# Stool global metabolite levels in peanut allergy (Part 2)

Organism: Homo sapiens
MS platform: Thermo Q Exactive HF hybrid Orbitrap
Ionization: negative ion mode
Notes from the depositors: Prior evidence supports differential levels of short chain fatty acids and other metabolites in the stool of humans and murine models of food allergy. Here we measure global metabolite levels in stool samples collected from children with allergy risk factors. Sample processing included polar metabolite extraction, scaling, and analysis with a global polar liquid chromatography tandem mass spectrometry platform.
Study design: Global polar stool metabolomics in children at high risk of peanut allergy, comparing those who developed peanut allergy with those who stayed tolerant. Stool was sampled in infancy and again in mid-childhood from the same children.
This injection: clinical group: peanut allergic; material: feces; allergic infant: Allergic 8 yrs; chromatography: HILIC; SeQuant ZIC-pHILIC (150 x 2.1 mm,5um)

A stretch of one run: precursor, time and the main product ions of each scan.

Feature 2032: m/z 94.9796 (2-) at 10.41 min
mz <- c(94.9797, 76.9690)
intensity <- c(43, 100)

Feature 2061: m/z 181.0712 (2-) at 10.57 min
mz <- c(181.0714, 163.0605, 119.0339, 113.0236, 101.0235, 89.0235, 85.0283, 73.0282, 71.0128, 59.0128)
intensity <- c(100, 13, 7, 3, 34, 19, 6, 7, 34, 24)

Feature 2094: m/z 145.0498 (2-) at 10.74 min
mz <- c(145.0499, 133.2077, 127.0392, 121.7855, 107.8783, 101.0598, 86.3612, 82.5876, 77.9404, 75.5625)
intensity <- c(35, 4, 6, 4, 3, 100, 3, 3, 4, 3)

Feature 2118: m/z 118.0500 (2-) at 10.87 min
mz <- c(118.0500, 74.0237, 72.0081)
intensity <- c(42, 100, 71)

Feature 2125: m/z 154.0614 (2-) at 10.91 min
mz <- c(154.0617, 137.0349, 136.0510, 110.0715, 108.0558, 93.0448, 81.0446, 80.0369, 72.0082, 67.0292)
intensity <- c(100, 20, 4, 8, 3, 27, 5, 5, 4, 4)

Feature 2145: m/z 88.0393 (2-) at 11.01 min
mz <- c(107.8744, 88.0394, 78.9423, 78.9041, 76.1130, 75.6335, 75.5166, 72.3799, 69.4591, 69.3653)
intensity <- c(1, 100, 1, 1, 1, 1, 1, 1, 1, 1)

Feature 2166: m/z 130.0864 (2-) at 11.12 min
mz <- c(133.5828, 130.0866, 107.8779, 96.2250, 95.5723, 90.9046, 83.0024, 72.7453, 59.8060, 54.1258)
intensity <- c(1, 100, 2, 1, 1, 1, 1, 2, 1, 1)

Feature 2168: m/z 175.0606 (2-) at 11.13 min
mz <- c(175.0608, 157.0501, 155.6004, 132.0660, 131.0706, 131.0340, 129.0548, 115.0390, 113.0599, 85.0650)
intensity <- c(100, 23, 2, 4, 35, 2, 5, 2, 15, 14)

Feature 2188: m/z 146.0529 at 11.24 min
mz <- c(146.0540, 102.0630, 102.0548, 101.0600, 85.0285, 84.0526, 83.0492, 82.0367)
intensity <- c(10, 17, 9, 4, 100, 19, 3, 3)

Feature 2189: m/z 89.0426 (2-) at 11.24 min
mz <- c(107.8771, 96.2263, 89.0427, 86.3610, 85.8386, 81.7990, 81.7682, 77.9422, 71.0125, 59.0124)
intensity <- c(2, 2, 100, 2, 2, 2, 2, 2, 3, 4)

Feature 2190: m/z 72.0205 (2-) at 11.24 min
mz <- c(133.3488, 130.5702, 121.7872, 107.8833, 86.3655, 78.8453, 69.2831, 52.5464)
intensity <- c(100, 59, 64, 53, 71, 56, 53, 53)

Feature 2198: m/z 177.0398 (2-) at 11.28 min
mz <- c(177.0402, 159.0296, 129.0182, 105.0185, 90.9849, 89.0234, 87.0078, 85.0284, 75.0077, 72.9919)
intensity <- c(29, 9, 2, 9, 18, 100, 17, 5, 8, 3)

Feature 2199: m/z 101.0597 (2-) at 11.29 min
mz <- c(101.0598, 96.2316, 86.1173, 82.1753, 82.0317, 77.9471, 75.2565, 64.4188, 60.9920, 56.9946)
intensity <- c(100, 3, 3, 2, 2, 3, 2, 2, 10, 19)

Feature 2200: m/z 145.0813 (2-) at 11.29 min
mz <- c(127.0390, 101.0599, 83.0492, 81.0336)
intensity <- c(6, 94, 100, 16)

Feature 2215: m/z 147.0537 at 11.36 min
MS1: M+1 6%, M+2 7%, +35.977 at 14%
mz <- c(147.0549, 103.0642, 102.0631, 101.0599, 86.0319, 85.0536, 85.0281, 83.0492, 81.0331, 77.9452)
intensity <- c(99, 79, 9, 50, 43, 26, 11, 100, 11, 7)

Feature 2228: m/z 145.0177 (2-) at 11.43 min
mz <- c(127.0394, 101.0598, 83.0492, 81.0336)
intensity <- c(6, 92, 100, 18)

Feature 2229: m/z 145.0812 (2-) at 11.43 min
mz <- c(127.0395, 101.0599, 83.0492, 81.0336)
intensity <- c(7, 95, 100, 17)

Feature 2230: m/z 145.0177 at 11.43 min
mz <- c(127.0393, 101.0598, 83.0492, 81.0335)
intensity <- c(6, 92, 100, 18)

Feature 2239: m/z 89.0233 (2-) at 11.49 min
mz <- c(89.0234, 87.0075, 82.8033, 82.7438, 77.9482, 71.0126, 69.6058, 69.4804, 59.0126, 54.1305)
intensity <- c(100, 2, 1, 1, 2, 2, 1, 1, 2, 1)

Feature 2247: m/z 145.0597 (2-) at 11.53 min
mz <- c(127.0503, 127.0392, 101.0598, 83.0492, 81.0336)
intensity <- c(2, 6, 96, 100, 16)

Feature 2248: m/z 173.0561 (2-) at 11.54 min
mz <- c(173.0567, 155.0458, 146.0452, 129.0660, 128.0345, 111.0555, 102.0550, 85.0761, 84.0445, 83.0605)
intensity <- c(47, 14, 33, 47, 100, 49, 11, 12, 9, 13)

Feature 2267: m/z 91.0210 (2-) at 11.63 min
mz <- c(93.0004, 91.0211, 75.9610, 74.9897, 59.9662, 59.0127)
intensity <- c(73, 17, 5, 100, 13, 3)

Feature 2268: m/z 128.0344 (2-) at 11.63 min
mz <- c(128.0345, 107.8803, 96.2277, 86.3658, 82.0289, 81.9944, 81.9698, 75.0825, 74.9998, 54.1281)
intensity <- c(100, 2, 2, 1, 2, 1, 2, 1, 1, 1)

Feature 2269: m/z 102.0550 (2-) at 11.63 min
mz <- c(102.0551, 99.3489, 94.4232, 81.9922, 78.6357, 78.4146, 75.0952, 75.0237, 70.7017, 58.9413)
intensity <- c(100, 3, 3, 3, 3, 3, 3, 3, 3, 3)

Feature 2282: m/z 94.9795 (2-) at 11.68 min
mz <- c(94.9796, 76.9690)
intensity <- c(42, 100)

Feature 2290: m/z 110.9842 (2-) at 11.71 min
mz <- c(110.9842, 78.9580)
intensity <- c(4, 100)

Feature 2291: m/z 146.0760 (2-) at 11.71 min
mz <- c(128.0345, 102.0551)
intensity <- c(59, 100)

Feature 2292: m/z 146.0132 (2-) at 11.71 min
mz <- c(128.0345, 102.0551)
intensity <- c(66, 100)

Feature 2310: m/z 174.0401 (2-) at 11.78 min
mz <- c(174.0405, 156.0294, 131.0817, 130.0502, 129.0380, 115.0028, 114.0187, 88.0394, 59.0127, 58.0287)
intensity <- c(60, 11, 35, 40, 13, 16, 28, 100, 17, 31)

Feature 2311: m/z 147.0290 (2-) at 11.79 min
mz <- c(147.0286, 129.0381, 103.0585, 102.0551, 89.0234, 87.0077, 85.0285, 75.0077)
intensity <- c(25, 82, 100, 26, 19, 7, 5, 25)

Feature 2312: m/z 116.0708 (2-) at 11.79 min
mz <- c(133.3987, 121.7824, 116.0708, 86.3616, 82.8211, 82.7296, 82.4769, 79.0951, 75.6954, 69.5175)
intensity <- c(2, 2, 100, 2, 2, 2, 2, 2, 3, 3)

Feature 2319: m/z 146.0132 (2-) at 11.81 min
mz <- c(128.0345, 102.0551)
intensity <- c(67, 100)

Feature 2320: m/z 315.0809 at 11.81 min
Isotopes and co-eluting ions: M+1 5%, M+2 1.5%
mz <- c(315.0814, 168.0275, 146.0452, 128.0347, 102.0552, 100.0390)
intensity <- c(32, 25, 100, 10, 17, 3)

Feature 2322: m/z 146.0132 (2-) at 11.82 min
mz <- c(128.0345, 102.0551)
intensity <- c(65, 100)

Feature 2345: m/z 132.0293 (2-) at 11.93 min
mz <- c(132.0295, 115.0028, 114.0187, 88.0394, 72.0081, 71.0128)
intensity <- c(59, 30, 6, 100, 2, 15)

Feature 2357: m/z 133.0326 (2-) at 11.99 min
mz <- c(133.0331, 116.0059, 115.0216, 107.8805, 89.0427, 88.0392, 75.9170, 72.0159, 71.0124, 58.9360)
intensity <- c(81, 37, 11, 5, 100, 32, 3, 6, 6, 3)

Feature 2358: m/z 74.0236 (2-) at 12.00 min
mz <- c(74.0237)
intensity <- c(100)

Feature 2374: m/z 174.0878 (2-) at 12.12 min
mz <- c(174.0875, 156.0296, 131.0818, 130.0502, 128.0345, 112.0395, 88.0394, 86.0601)
intensity <- c(2, 13, 100, 20, 42, 7, 3, 6)

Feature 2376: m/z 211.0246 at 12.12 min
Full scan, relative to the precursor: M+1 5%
mz <- c(211.0249, 167.0345, 137.0229, 123.0442, 93.0336, 65.0386)
intensity <- c(22, 100, 7, 62, 46, 21)

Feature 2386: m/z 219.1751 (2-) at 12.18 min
mz <- c(219.1756, 183.7738, 155.5537, 133.3638, 96.2271, 79.0760, 78.9254, 75.6776, 75.6542, 58.9372)
intensity <- c(100, 1, 1, 1, 1, 1, 1, 1, 1, 1)

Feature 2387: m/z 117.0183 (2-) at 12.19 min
mz <- c(117.0183, 99.0077, 73.0285, 71.0490)
intensity <- c(31, 12, 100, 2)

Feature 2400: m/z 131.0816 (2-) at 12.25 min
mz <- c(131.0817, 113.0710, 107.8742, 85.8924, 85.0757, 85.0648, 83.0604, 82.0363, 78.4823, 78.4297)
intensity <- c(100, 1, 1, 1, 1, 1, 1, 1, 1, 1)

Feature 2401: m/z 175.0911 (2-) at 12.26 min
mz <- c(175.0899, 132.0856, 131.0818, 131.0540, 129.0381, 87.0077)
intensity <- c(2, 100, 27, 3, 5, 8)

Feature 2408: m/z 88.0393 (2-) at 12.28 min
mz <- c(107.8807, 88.0394, 81.9981, 78.9114, 78.8334, 78.7633, 77.8253, 69.3527, 69.2436, 69.2251)
intensity <- c(2, 100, 1, 1, 1, 1, 2, 1, 1, 1)

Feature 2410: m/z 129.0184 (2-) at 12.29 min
mz <- c(133.2720, 130.7102, 129.0184, 123.6210, 121.7833, 107.8794, 101.0233, 96.2218, 85.0285, 78.2736)
intensity <- c(5, 3, 81, 3, 4, 3, 45, 3, 100, 3)

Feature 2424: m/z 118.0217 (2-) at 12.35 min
mz <- c(133.5225, 118.0219, 100.0112, 78.9816, 75.8617, 75.7476, 74.0318, 73.0285, 72.5792, 72.5419)
intensity <- c(3, 42, 15, 3, 3, 3, 100, 41, 3, 3)

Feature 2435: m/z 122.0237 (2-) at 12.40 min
mz <- c(133.6292, 122.0239, 107.8740, 94.0288, 86.3619, 79.5039, 78.0336, 76.1269, 76.0560, 58.9343)
intensity <- c(11, 100, 8, 72, 10, 8, 15, 9, 8, 11)

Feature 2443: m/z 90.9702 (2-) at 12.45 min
mz <- c(93.0004, 90.9704, 75.9612, 74.9898, 59.9662, 59.0127)
intensity <- c(74, 19, 5, 100, 10, 3)

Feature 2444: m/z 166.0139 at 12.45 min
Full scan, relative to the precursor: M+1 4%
mz <- c(166.0138, 122.0238, 94.0284, 79.9562, 78.0338)
intensity <- c(4, 100, 4, 7, 4)

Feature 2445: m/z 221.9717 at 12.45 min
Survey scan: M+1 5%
mz <- c(221.9722, 195.9926, 149.9867, 99.9707, 90.9704, 76.0178)
intensity <- c(100, 56, 14, 20, 24, 3)

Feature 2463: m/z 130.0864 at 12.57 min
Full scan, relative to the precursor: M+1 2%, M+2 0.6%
mz <- c(130.0865, 117.0115, 107.8818, 100.1293, 79.1132, 79.1083, 77.9480)
intensity <- c(100, 2, 2, 2, 2, 2, 2)

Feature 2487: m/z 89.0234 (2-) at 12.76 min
mz <- c(107.8791, 89.0234, 87.0074, 86.3651, 75.3994, 71.0126, 66.2879, 64.4164, 59.0127, 58.9395)
intensity <- c(1, 100, 2, 1, 1, 1, 1, 1, 1, 1)

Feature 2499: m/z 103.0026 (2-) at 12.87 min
mz <- c(103.0027, 86.3563, 77.9387, 59.0128)
intensity <- c(10, 3, 2, 100)

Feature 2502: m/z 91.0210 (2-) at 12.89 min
mz <- c(93.0004, 91.0211, 75.9612, 74.9898, 59.9662, 59.0124)
intensity <- c(70, 19, 5, 100, 11, 3)

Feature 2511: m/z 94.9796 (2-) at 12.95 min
mz <- c(94.9797, 76.9690)
intensity <- c(43, 100)

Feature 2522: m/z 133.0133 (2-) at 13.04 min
mz <- c(133.0134, 115.0028, 89.0230, 72.9920, 71.0128)
intensity <- c(50, 100, 6, 11, 46)

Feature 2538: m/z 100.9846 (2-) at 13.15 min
mz <- c(82.5933, 78.9229, 77.9433, 75.5954, 75.5909, 75.5616, 72.4730, 69.4328, 60.9920, 56.9947)
intensity <- c(5, 5, 5, 5, 5, 5, 6, 5, 48, 100)

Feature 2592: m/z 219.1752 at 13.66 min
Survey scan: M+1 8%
mz <- c(219.1755, 203.1447, 183.7868, 133.0650, 107.8820, 79.0818, 78.8784)
intensity <- c(100, 1, 1, 1, 1, 1, 1)

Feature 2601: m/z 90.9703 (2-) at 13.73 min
mz <- c(93.0004, 90.9703, 75.9610, 74.9898, 59.9662, 59.0126)
intensity <- c(66, 12, 5, 100, 10, 2)

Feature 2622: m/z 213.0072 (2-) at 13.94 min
mz <- c(213.0075, 155.4233, 133.2458, 131.0341, 101.0235, 80.9642, 79.9560)
intensity <- c(100, 1, 1, 14, 9, 38, 3)
